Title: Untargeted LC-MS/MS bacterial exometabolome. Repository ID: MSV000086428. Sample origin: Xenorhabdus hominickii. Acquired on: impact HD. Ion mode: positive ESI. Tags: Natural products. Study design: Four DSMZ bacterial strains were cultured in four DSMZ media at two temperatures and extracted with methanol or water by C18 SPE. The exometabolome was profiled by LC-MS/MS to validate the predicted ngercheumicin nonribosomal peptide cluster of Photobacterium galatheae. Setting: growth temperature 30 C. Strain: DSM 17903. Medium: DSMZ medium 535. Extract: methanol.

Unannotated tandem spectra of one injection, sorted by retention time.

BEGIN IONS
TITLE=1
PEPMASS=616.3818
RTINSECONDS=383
104.9468 19
184.8602 65
226.8499 29
477.9824 37
535.3217 145
536.3187 42
539.9986 50
560.3174 82
562.3360 24
616.3829 999
END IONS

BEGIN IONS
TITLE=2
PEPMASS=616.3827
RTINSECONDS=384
184.8594 40
226.8486 28
415.9668 22
535.3208 152
536.3226 44
540.0032 70
560.3177 91
561.3238 31
562.3300 23
616.3820 999
END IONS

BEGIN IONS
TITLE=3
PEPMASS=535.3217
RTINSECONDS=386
104.9485 94
184.8568 101
228.9563 99
242.8246 96
282.2622 242
337.0909 72
479.2570 108
497.2768 236
533.3837 103
535.3225 999
END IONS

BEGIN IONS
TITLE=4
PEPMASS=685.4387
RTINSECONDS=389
184.8586 124
242.8255 26
346.7745 59
347.7744 40
519.2555 158
520.2618 82
549.4783 42
683.2835 27
683.4899 29
685.4390 999
END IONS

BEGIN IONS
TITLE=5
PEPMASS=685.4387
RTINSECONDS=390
184.8568 129
346.7724 61
446.7040 29
506.4422 43
519.2581 85
520.2576 46
682.3741 33
682.4835 125
683.4901 29
685.4374 999
END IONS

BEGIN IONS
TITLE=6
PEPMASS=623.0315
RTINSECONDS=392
331.9446 98
393.9571 109
415.9634 114
455.9809 150
475.9900 130
477.9835 249
540.0028 764
541.0120 90
558.0108 203
623.0330 999
END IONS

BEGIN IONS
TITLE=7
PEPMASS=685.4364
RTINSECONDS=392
184.8594 71
243.1113 42
346.7758 37
506.4489 31
519.2542 102
520.2689 40
549.4869 44
682.4787 52
683.4908 37
685.4398 999
END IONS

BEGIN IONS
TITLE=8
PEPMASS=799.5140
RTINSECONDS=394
279.1391 64
407.2306 270
408.2330 48
488.2918 258
489.2946 65
663.4113 82
664.4081 40
730.4514 27
732.4702 55
799.5139 999
END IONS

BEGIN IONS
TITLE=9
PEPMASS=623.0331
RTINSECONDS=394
331.9359 109
393.9568 216
413.9667 120
415.9649 164
455.9782 114
475.9879 178
477.9832 299
540.0038 927
558.0162 288
623.0316 999
END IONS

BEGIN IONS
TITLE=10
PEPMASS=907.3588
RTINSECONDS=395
348.8892 6
407.2287 6
726.5207 19
727.5297 11
732.4791 8
748.5008 6
769.2993 8
886.3787 19
887.3952 7
907.3578 999
END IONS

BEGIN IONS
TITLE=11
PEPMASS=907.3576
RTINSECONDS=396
119.0447 6
247.1460 8
515.1916 9
651.4119 5
726.5161 14
727.5146 5
886.3745 11
887.3839 16
907.3577 999
END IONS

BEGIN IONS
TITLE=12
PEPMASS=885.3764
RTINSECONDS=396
119.0444 615
649.2117 216
650.2195 110
689.2473 196
748.4988 359
767.2935 489
768.2982 204
807.3275 417
808.3331 145
885.3765 999
END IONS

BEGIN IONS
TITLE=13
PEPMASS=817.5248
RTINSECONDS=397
732.4658 125
732.5281 17
733.4661 85
734.4769 18
748.4942 19
761.4587 19
813.5212 16
814.5231 16
815.5605 21
817.5241 999
END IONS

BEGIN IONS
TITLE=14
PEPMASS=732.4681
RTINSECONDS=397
244.2057 48
292.2835 48
310.2947 76
518.4870 35
536.5014 320
537.5034 127
554.5141 79
676.4039 47
730.4532 542
732.4676 999
END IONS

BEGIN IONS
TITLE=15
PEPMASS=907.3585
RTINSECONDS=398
247.1416 41
407.2277 41
446.7151 32
488.2976 26
664.4207 28
726.5121 113
727.5075 43
774.5109 62
846.8536 26
907.3563 999
END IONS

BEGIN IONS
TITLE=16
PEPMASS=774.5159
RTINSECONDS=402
184.8593 73
279.1389 32
284.7957 21
317.1229 21
413.2581 33
602.5059 82
663.3932 49
756.5075 39
757.5131 40
774.5150 999
END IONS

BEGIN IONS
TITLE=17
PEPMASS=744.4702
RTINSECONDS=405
163.9746 24
184.8593 46
194.9751 75
446.7093 27
663.4104 727
664.4114 304
665.4183 43
685.4338 26
688.4001 58
744.4694 999
END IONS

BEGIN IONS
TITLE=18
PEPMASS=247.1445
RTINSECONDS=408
80.8995 50
104.9486 104
107.0171 111
124.0476 999
148.0516 228
184.8604 151
185.8591 53
END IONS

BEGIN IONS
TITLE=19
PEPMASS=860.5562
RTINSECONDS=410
804.4960 24
858.5432 374
860.5550 999
END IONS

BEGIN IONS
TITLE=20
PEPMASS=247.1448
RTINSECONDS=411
80.8963 55
83.0117 50
104.9504 96
107.0175 77
124.0462 999
148.0508 157
165.0833 99
184.8588 216
END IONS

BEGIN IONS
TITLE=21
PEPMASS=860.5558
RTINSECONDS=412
802.4774 11
804.4930 25
858.5419 265
860.5557 999
END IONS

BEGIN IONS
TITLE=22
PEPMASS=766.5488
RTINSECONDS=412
123.0038 10
184.8592 8
519.2529 14
590.5089 199
591.5186 74
592.5101 21
685.4355 41
686.4420 18
763.5124 8
766.5478 999
END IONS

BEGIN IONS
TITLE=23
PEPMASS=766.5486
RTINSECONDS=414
184.8607 9
590.5107 263
591.5134 99
592.5145 16
685.4376 20
686.4420 11
766.5482 999
END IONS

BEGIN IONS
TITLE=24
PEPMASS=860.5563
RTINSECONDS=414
779.4912 18
804.4926 22
858.5399 508
860.5552 999
END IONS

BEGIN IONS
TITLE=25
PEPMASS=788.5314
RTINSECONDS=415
184.8568 10
447.7025 12
732.4938 11
733.5151 11
735.4271 13
770.5265 43
771.5211 24
785.5417 11
786.5452 20
788.5297 999
END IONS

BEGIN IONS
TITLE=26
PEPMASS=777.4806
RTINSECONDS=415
146.9442 10
184.8616 9
433.2086 10
721.4122 37
722.4149 17
723.4363 68
724.4451 23
774.5222 33
775.4974 11
777.4808 999
END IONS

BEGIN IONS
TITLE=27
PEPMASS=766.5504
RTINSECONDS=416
102.0843 38
184.8572 27
198.9464 50
519.2574 46
576.5319 43
590.5121 242
591.5162 155
685.4393 124
686.4425 48
766.5486 999
END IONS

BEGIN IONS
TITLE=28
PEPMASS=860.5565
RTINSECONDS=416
740.5092 18
777.4810 32
779.4995 54
780.4885 15
791.5023 16
792.5061 14
804.4989 25
805.5049 13
858.5403 350
860.5564 999
END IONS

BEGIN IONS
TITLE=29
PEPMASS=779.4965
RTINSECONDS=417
721.4205 29
723.4337 36
777.4809 793
779.4949 999
END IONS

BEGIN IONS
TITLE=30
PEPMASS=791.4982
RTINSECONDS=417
616.5251 8
735.4325 37
736.4472 15
788.5325 59
789.5344 26
791.4975 999
END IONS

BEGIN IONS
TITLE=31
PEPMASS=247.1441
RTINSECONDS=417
80.8988 37
104.9480 103
107.0168 66
124.0471 999
125.0508 42
148.0524 207
165.0813 98
166.9761 40
184.8600 55
185.8587 51
END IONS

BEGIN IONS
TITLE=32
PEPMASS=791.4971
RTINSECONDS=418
616.5308 5
735.4325 44
736.4385 16
788.5280 23
789.5366 17
791.4964 999
END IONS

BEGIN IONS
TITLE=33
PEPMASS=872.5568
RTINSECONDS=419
734.4733 11
758.5264 8
788.5165 17
789.5261 7
791.4968 180
792.4986 90
793.5030 24
816.4931 26
817.4824 12
872.5563 999
END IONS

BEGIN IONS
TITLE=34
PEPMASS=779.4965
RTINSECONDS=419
604.5248 27
649.3658 17
681.3172 15
721.4118 23
722.4240 15
723.4252 43
776.5310 51
777.4810 429
779.4955 999
END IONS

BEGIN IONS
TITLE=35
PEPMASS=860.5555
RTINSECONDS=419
184.8604 52
779.4953 157
780.5005 117
781.4975 54
791.4943 607
792.5049 175
793.5099 56
857.2033 59
858.5403 496
860.5562 999
END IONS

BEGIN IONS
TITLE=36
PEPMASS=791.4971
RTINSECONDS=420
735.4322 43
736.4335 17
788.5307 11
789.5327 6
791.4960 999
END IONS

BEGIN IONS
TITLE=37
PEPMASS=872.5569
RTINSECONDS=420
791.4955 750
792.4990 334
793.5056 89
872.5548 999
END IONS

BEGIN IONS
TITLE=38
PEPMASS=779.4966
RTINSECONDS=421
184.8589 39
315.1398 18
604.5188 89
605.5284 65
721.4073 42
722.4264 19
723.4328 57
776.5314 30
777.4796 463
779.4952 999
END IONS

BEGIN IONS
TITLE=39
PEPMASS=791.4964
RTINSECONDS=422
735.4320 39
736.4338 17
737.4397 5
788.5306 7
791.4966 999
END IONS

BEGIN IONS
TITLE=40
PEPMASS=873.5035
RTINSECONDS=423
791.4962 999
792.5021 410
793.5051 98
END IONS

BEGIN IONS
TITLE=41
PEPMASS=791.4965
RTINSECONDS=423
661.3583 6
735.4324 43
736.4359 17
788.5261 9
791.4966 999
END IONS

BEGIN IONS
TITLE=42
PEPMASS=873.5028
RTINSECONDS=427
734.4796 32
788.5296 41
791.4957 999
792.4954 444
793.5037 125
END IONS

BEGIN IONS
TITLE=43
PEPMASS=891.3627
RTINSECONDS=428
415.1359 40
416.1369 8
499.1973 14
587.5382 6
712.5034 5
887.5795 13
888.5691 5
889.5936 7
891.3635 999
END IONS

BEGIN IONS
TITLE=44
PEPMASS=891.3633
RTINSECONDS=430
346.7825 7
415.1359 34
416.1377 7
499.1964 5
772.5291 6
871.3819 9
888.5812 8
891.3622 999
END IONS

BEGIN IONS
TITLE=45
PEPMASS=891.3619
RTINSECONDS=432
119.0422 16
162.0240 18
229.1259 20
237.0904 23
346.7781 18
415.1333 27
772.5317 93
773.5424 37
774.5403 21
891.3639 999
END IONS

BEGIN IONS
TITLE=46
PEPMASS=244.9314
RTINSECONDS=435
80.8975 84
104.9472 71
107.0181 173
124.0483 999
125.0515 67
148.0511 371
160.9875 92
165.0806 119
184.8591 229
185.8607 75
END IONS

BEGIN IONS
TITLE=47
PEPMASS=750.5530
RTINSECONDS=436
184.8590 198
574.5141 428
575.5193 98
587.5487 353
588.5522 199
685.4422 135
686.4517 112
747.5126 248
748.5102 174
750.5499 999
END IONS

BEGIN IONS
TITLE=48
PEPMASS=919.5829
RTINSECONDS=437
184.8612 10
254.9601 11
550.4810 5
760.4791 6
863.5300 18
864.5231 14
865.5352 6
919.5840 999
END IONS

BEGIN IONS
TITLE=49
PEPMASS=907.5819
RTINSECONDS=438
132.9530 13
176.0342 14
186.9652 22
247.1437 40
576.4948 12
587.5452 17
685.4358 12
851.5343 23
905.5647 170
907.5836 999
END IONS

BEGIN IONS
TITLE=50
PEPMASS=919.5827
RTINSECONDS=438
186.9645 5
863.5251 21
864.5327 10
919.5836 999
END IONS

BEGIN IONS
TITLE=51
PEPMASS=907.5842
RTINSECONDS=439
124.0462 39
184.8603 33
186.9659 19
244.9359 18
247.1474 52
576.4969 30
760.4888 27
851.5010 24
905.5642 129
907.5840 999
END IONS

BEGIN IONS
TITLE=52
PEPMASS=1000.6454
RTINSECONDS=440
186.9665 42
244.9353 43
337.0933 326
338.0921 63
576.4921 77
685.4323 82
919.5811 600
920.5828 415
921.5963 85
1000.6414 999
END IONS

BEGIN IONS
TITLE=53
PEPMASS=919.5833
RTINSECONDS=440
863.5228 10
919.5831 999
END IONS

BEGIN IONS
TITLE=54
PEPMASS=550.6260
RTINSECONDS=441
104.9490 34
184.8595 108
229.1389 29
266.8750 34
292.2856 23
298.3330 21
536.5001 20
547.3220 21
547.3571 21
550.6259 999
END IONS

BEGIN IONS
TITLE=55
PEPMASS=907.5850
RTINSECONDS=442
124.0495 83
184.8612 76
247.1444 101
268.9785 67
519.2551 47
587.5410 44
686.4526 57
734.4772 42
905.5611 163
907.5772 999
END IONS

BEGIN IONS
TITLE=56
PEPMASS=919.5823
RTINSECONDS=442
863.5231 19
864.5240 12
919.5820 999
END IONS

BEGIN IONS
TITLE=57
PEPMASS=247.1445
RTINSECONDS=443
80.8995 71
83.0111 77
107.0151 97
124.0476 999
125.0482 106
148.0518 246
165.0809 91
184.8575 112
184.9478 58
185.8637 49
END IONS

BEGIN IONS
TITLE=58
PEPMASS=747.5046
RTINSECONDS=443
184.8596 28
186.9657 42
519.2544 37
574.5117 46
575.5161 25
685.4370 37
686.4510 50
745.4908 303
745.6008 39
747.5074 999
END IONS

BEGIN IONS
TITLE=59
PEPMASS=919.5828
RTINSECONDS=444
863.5217 22
864.5215 6
919.5823 999
END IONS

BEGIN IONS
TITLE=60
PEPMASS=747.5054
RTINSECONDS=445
104.9480 26
194.9717 19
519.2616 22
520.2589 22
574.5128 51
685.4423 40
686.4379 20
691.4517 30
745.4869 181
747.5046 999
END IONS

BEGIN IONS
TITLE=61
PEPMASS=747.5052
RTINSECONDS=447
184.8587 43
186.9663 27
519.2609 28
574.5173 45
587.5499 27
685.4343 36
686.4435 26
691.4379 26
745.4916 230
747.5052 999
END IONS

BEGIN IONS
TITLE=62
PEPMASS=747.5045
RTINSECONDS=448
88.0648 25
181.0530 26
184.8589 29
266.8805 25
587.5503 24
685.4449 32
686.4470 30
693.4565 46
745.4871 169
747.5059 999
END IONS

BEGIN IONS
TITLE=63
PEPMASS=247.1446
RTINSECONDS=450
80.8980 130
104.9492 166
107.0185 53
124.0471 999
148.0515 200
149.0530 52
165.0815 112
166.9773 65
184.8585 134
END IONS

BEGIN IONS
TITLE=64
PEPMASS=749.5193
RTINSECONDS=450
104.9465 31
186.9656 27
587.5526 25
685.4365 47
686.4443 28
693.4632 54
694.4526 28
746.5135 31
747.5057 569
749.5204 999
END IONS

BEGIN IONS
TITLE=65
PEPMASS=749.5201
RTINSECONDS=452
88.0643 33
175.0022 21
266.8725 18
519.2570 27
587.5474 29
685.4315 50
686.4432 31
693.4531 32
747.5027 339
749.5212 999
END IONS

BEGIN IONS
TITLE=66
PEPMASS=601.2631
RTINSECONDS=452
104.9475 73
129.0806 51
175.0055 51
181.0520 66
184.8580 61
186.9683 39
519.2567 999
520.2617 361
521.2599 59
599.5219 67
END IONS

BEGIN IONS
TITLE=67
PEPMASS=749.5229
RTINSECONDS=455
88.0664 57
184.8569 60
519.2585 50
587.5347 47
588.5520 51
590.5111 81
685.4382 148
686.4431 62
747.5034 401
749.5234 999
END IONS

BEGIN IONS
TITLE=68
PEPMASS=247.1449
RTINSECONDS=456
80.8985 96
82.8960 54
104.9494 105
107.0189 166
124.0465 999
125.0518 105
148.0527 297
165.0800 164
166.9775 189
184.8580 112
END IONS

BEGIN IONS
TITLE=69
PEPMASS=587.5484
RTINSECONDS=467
122.9997 11
137.0213 9
175.0017 9
184.8612 9
519.2556 22
520.2628 10
585.3159 9
585.4850 15
585.5298 10
587.5489 999
END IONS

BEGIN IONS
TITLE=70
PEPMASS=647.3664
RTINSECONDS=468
148.9837 24
184.8606 32
186.9640 29
337.0927 42
587.5436 43
590.5112 32
608.4199 115
609.4290 50
645.4678 21
647.3660 999
END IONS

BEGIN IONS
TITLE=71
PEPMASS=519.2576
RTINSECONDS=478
104.9485 28
123.0773 24
146.9691 18
175.0063 20
176.0359 19
184.8603 16
267.1032 25
517.3724 30
517.4528 20
519.2579 999
END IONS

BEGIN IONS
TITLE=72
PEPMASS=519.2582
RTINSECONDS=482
104.9489 22
123.0036 15
175.0035 31
184.8625 28
186.9678 21
211.0657 14
461.3193 14
517.3772 37
517.4625 14
519.2590 999
END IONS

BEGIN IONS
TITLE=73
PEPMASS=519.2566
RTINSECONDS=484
104.9474 29
175.0043 23
176.0358 29
268.9829 18
444.3723 21
517.2353 22
517.3765 36
517.4194 18
517.4733 19
519.2579 999
END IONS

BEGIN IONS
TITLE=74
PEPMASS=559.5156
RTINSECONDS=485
123.0006 47
175.0040 48
181.0514 51
184.8604 50
186.9653 59
360.1795 54
520.2638 42
557.4265 54
557.4785 68
559.5159 999
END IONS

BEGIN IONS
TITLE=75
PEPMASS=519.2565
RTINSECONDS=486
80.8986 20
137.0210 25
146.9657 24
175.0015 27
186.9651 26
197.0504 29
517.3325 20
517.3754 34
517.4633 45
519.2574 999
END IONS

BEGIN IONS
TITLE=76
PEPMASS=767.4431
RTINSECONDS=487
102.0836 176
104.9485 42
175.0040 40
186.9649 46
197.0494 49
519.2550 61
520.2650 30
685.4355 999
686.4438 447
687.4457 120
END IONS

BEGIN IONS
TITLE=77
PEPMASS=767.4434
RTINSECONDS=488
102.0844 122
175.0058 54
186.9663 45
519.2604 77
685.4393 999
686.4410 502
687.4475 163
765.4089 35
END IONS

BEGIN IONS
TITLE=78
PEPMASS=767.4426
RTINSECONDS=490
102.0828 120
184.8592 31
519.2569 46
685.4369 999
686.4425 505
687.4474 79
765.4260 55
END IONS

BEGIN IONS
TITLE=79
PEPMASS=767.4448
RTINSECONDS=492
102.0827 75
519.2511 45
685.4397 999
686.4426 514
687.4487 118
END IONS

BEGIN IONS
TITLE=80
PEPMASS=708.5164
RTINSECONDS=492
132.9492 98
439.1990 95
495.2638 491
496.2666 212
551.3270 689
552.3329 351
607.3947 999
608.3960 314
663.4562 615
664.4608 335
END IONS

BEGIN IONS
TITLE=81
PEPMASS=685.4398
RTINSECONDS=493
685.4395 999
END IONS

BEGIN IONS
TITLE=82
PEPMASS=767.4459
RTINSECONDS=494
102.0838 73
685.4398 999
686.4426 536
687.4478 104
END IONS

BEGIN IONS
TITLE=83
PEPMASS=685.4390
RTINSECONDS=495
685.4391 999
END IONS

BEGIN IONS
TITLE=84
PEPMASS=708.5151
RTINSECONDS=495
439.1943 65
495.2624 608
496.2672 195
551.3291 700
552.3290 294
607.3909 999
608.3940 372
663.4575 520
664.4618 366
665.4594 57
END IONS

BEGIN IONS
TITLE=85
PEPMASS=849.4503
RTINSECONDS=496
104.9486 55
186.9667 41
685.4386 999
686.4425 427
687.4463 105
END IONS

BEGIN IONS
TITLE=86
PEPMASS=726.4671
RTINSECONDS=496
685.4390 999
686.4425 488
687.4459 111
END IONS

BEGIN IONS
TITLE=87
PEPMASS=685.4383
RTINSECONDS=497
685.4382 999
END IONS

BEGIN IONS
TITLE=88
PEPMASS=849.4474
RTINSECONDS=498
104.9483 44
186.9659 30
685.4376 999
686.4418 452
687.4457 108
END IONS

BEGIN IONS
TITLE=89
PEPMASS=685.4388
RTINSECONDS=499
685.4390 999
END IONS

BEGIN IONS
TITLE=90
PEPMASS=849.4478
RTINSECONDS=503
104.9486 46
186.9669 39
685.4377 999
686.4411 463
687.4421 109
END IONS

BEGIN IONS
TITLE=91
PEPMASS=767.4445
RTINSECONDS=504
102.0839 61
685.4390 999
686.4417 489
687.4442 108
END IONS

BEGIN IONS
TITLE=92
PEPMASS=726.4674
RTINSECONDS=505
685.4380 999
686.4418 495
687.4450 111
END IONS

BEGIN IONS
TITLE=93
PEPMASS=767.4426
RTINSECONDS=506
102.0833 57
685.4370 999
686.4404 452
687.4445 108
END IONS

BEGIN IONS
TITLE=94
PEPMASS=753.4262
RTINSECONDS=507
88.0646 125
685.4377 999
686.4411 505
687.4500 128
END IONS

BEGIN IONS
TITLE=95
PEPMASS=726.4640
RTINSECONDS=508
685.4369 999
686.4405 493
687.4441 118
END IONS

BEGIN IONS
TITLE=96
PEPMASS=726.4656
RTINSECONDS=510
685.4383 999
686.4417 500
687.4451 117
END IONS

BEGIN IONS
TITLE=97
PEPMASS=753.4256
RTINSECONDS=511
88.0650 102
685.4374 999
686.4429 488
687.4485 106
END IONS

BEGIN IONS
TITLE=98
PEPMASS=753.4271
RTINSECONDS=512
88.0644 178
495.2643 40
663.4551 34
685.4391 999
686.4429 556
687.4350 95
END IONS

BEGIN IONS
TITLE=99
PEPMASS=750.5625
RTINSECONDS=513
86.0495 40
88.0640 130
607.3935 31
685.4375 999
686.4426 328
687.4481 69
END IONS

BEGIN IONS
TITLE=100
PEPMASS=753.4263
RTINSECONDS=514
88.0653 222
495.2589 50
551.3216 37
607.4008 30
685.4371 999
686.4413 625
687.4472 154
688.4605 39
751.5285 35
END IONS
